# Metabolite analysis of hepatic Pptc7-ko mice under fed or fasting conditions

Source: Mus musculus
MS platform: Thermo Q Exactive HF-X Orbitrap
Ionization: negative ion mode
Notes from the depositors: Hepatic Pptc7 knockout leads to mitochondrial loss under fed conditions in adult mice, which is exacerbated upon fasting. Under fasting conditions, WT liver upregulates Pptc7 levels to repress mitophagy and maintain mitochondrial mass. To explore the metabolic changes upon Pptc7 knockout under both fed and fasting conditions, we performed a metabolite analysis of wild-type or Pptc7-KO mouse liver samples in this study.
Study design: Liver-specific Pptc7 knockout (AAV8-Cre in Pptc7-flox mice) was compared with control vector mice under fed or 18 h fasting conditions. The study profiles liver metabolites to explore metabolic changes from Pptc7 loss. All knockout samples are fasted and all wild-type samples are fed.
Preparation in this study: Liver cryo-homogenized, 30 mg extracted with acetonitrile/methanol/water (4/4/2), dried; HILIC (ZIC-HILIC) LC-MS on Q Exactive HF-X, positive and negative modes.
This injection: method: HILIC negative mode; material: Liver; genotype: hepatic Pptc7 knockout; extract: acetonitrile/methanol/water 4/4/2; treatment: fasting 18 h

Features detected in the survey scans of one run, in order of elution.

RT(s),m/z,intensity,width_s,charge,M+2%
479,256.0592,8.7e5,3,-,-
479,258.0555,8.4e5,3,-,-
479,210.1495,8.1e5,3,-,-
479,431.1923,7.1e5,3,-,-
479,261.0549,6.6e5,3,-,-
479,168.8315,6.0e5,4,-,-
479,184.7640,5.9e5,3,-,-
480,164.8356,4.8e6,5,-,-
480,130.8885,4.6e6,5,1,-
480,162.8418,2.9e6,4,-,-
480,132.8995,1.6e6,3,-,-
480,121.9432,1.4e6,14,-,-
480,213.1130,1.4e6,4,-,-
480,175.0243,1.0e6,6,-,-
480,152.9359,8.4e5,8,-,-
480,268.8010,7.3e5,4,-,-
480,269.1397,7.0e5,5,-,-
480,171.1385,5.9e5,3,-,-
480,128.8913,4.1e6,7,1,-
480,118.9687,2.3e6,7,-,-
480,215.0324,9.7e5,5,-,-
480,194.9553,8.2e5,9,-,-
480,152.8830,7.0e5,7,-,-
480,150.8859,6.3e5,8,-,-
481,192.9582,2.3e6,9,-,-
481,94.9896,1.1e6,2,-,-
481,619.2896,9.8e5,6,-,-
481,170.9106,7.9e5,7,-,-
481,154.9331,6.9e5,8,-,-
481,554.3027,2.3e6,3,1,27
481,132.8856,1.6e6,7,-,-
481,168.9135,1.2e6,7,-,-
481,504.3102,1.2e6,4,1,-
482,530.3024,2.9e6,5,1,32
482,144.0659,1.4e6,5,-,-
482,146.8660,1.4e6,6,-,-
482,144.8689,1.3e6,6,-,-
482,172.0973,7.0e5,7,-,-
482,242.1762,5.5e5,11,-,-
483,108.9011,1.6e6,6,-,-
483,96.9866,9.2e5,3,-,-
483,131.0341,8.6e5,3,-,-
483,94.9896,2.6e6,4,-,-
483,96.9212,1.9e6,7,-,-
484,136.8623,3.3e6,7,-,-
484,158.9089,3.3e6,7,-,-
484,117.0185,2.4e6,4,-,-
484,110.8981,9.7e5,6,-,-
484,145.0499,9.2e5,4,-,-
484,171.0769,8.6e5,6,-,-
484,602.3029,8.3e5,3,1,27
484,297.2436,7.3e5,8,-,-
484,160.9069,7.0e5,6,-,-
484,139.8962,6.2e5,5,-,-
484,187.0971,5.8e5,5,-,-
484,286.9121,3.8e6,6,-,-
484,130.8885,3.8e6,2,-,-
484,232.9246,3.1e6,6,-,-
484,145.0611,2.5e6,4,1,-
484,288.9091,1.5e6,8,-,-
484,112.9216,1.5e6,5,-,-
484,578.3026,1.4e6,2,1,30
484,211.9306,1.1e6,6,-,-
484,116.0344,1.1e6,5,-,-
484,212.9280,8.7e5,6,-,-
484,528.3101,7.2e5,3,-,-
484,114.9198,5.9e5,4,-,-
484,138.8594,5.7e5,7,-,-
485,178.9777,6.2e5,8,-,-
485,599.3209,6.2e5,3,-,-
485,287.9115,6.2e5,8,-,-
485,167.8335,5.1e6,3,1,25
485,119.9461,4.3e6,12,-,-
485,159.0292,3.5e6,2,-,-
485,135.8940,3.4e6,3,-,-
485,132.9535,3.0e6,8,-,-
485,191.0193,2.2e6,3,-,-
485,558.3346,2.0e6,3,1,31
485,256.0594,2.0e6,3,-,-
485,115.0392,2.0e6,3,-,-
485,188.0923,1.9e6,2,-,-
485,146.0815,1.9e6,3,-,-
485,166.8351,1.8e6,2,-,-
485,132.8994,1.7e6,3,-,-
485,186.9242,1.7e6,2,-,-
485,134.0464,1.6e6,111,-,-
485,258.0560,1.3e6,2,-,-
485,556.3196,1.3e6,3,-,-
485,137.8911,1.3e6,2,-,-
485,189.8612,1.2e6,3,-,-
485,335.1350,1.1e6,2,-,-
485,602.3467,1.0e6,3,1,-
485,261.0550,9.9e5,2,-,-
485,101.0235,8.7e5,8,-,-
485,295.2280,6.8e5,3,-,-
485,201.0877,6.7e5,2,-,-
485,226.7744,6.2e5,3,-,-
485,161.8418,6.2e5,3,-,-
485,415.1976,6.0e5,2,-,-
485,151.0254,6.0e5,6,-,-
485,202.1081,5.9e5,2,-,-
485,119.9752,5.8e5,7,-,-
485,240.0988,5.5e5,2,-,-
486,84.9502,4.7e6,3,-,-
486,153.8679,4.1e6,3,-,-
486,226.0122,3.8e6,5,-,-
486,71.0128,3.7e6,4,-,-
486,155.8649,3.1e6,3,-,-
486,508.3413,2.5e6,3,1,-
486,135.9702,2.2e6,18,-,-
486,506.3260,1.8e6,3,1,-
486,201.8017,1.7e6,2,-,-
486,554.3034,1.6e6,3,-,-
486,258.0750,1.6e6,4,-,-
486,145.0135,1.5e6,4,-,-
486,98.9481,1.5e6,20,-,-
486,88.0395,1.3e6,12,-,-
486,228.0091,1.2e6,5,-,-
486,174.8390,1.1e6,2,-,-
486,172.8419,1.1e6,2,-,-
486,96.9688,9.4e5,3,-,-
486,191.8578,8.8e5,2,-,-
486,137.9858,8.4e5,3,-,-
486,85.0285,8.3e5,4,-,-
486,124.9872,7.9e5,7,-,-
486,170.8326,7.0e5,4,-,-
486,214.9962,6.8e5,3,-,-
486,171.8308,6.7e5,3,-,-
486,193.8151,6.7e5,2,-,-
486,154.8680,6.0e5,2,-,-
486,235.9535,5.1e6,9,-,-
486,580.3627,4.4e6,3,1,-
486,190.8588,4.3e6,2,-,-
486,259.8163,2.7e6,2,3,-
486,192.8559,2.6e6,2,-,-
486,130.9913,1.3e6,6,-,-
486,271.2281,9.6e5,3,-,-
486,187.8605,8.5e5,3,-,-
486,144.8656,7.4e5,3,-,-
486,126.9042,6.8e5,23,-,-
486,194.9055,6.1e5,11,-,-
486,217.8781,5.5e5,2,-,-
486,146.8626,5.5e5,3,-,-
487,269.2123,1.2e6,4,1,-
487,283.0783,9.4e5,4,-,-
487,285.0939,8.2e5,3,-,-
487,140.9850,6.2e5,3,-,-
487,504.3101,4.7e6,3,1,-
487,281.0991,2.7e6,5,1,-
487,619.2895,1.9e6,3,1,-
487,116.9277,1.0e6,11,-,-
487,267.1967,8.4e5,3,1,-
487,292.9447,5.9e5,10,-,-
488,171.0269,5.6e5,10,-,-
489,636.3504,1.2e6,3,1,-
489,241.1808,1.0e6,4,1,-
489,557.3219,9.9e5,3,-,-
489,102.0187,9.0e5,24,-,-
489,537.3316,6.9e5,4,-,-
489,141.0464,6.2e5,5,-,-
489,158.9384,1.6e6,10,-,-
489,140.9075,1.6e6,5,-,-
489,253.0314,1.4e6,9,-,-
489,120.0375,1.2e6,87,-,-
489,123.9012,1.2e6,7,-,-
489,146.8496,9.5e5,4,-,-
489,552.3315,9.3e5,3,1,-
489,599.3209,9.1e5,3,1,-
489,162.9818,8.4e5,16,-,-
489,141.1265,5.5e5,5,-,-
490,91.0292,1.2e6,120,-,-
490,239.1652,9.3e5,3,-,-
490,169.9282,7.5e5,16,-,-
490,155.8735,6.2e5,16,-,-
490,243.1966,7.9e5,3,-,-
491,124.0008,1.2e6,24,-,-
491,141.1235,9.4e5,4,-,-
491,147.0794,6.3e5,4,-,-
491,322.0610,5.6e5,7,-,-
491,85.0034,1.3e6,10,-,-
491,147.0443,1.2e6,6,1,-
492,246.0747,2.7e6,5,1,-
492,130.0501,1.4e6,10,-,-
493,197.9628,8.3e5,33,-,-
493,167.9311,2.0e6,60,-,-
494,110.9748,8.2e5,2,-,-
494,140.9861,8.1e5,10,-,-
494,116.0245,2.3e6,30,-,-
494,215.1649,5.7e5,3,-,-
496,80.9642,5.2e6,4,-,-
496,110.9749,2.2e6,3,-,-
497,140.9075,1.5e6,2,-,-
497,146.8496,9.6e5,2,-,-
497,129.9903,9.3e5,3,-,-
497,147.0792,6.1e5,11,-,-
499,199.0972,1.3e6,4,1,-
500,141.1233,1.0e6,10,-,-
500,115.0756,7.7e5,4,-,-
500,141.0469,6.4e5,16,-,-
500,160.0609,6.3e5,9,-,-
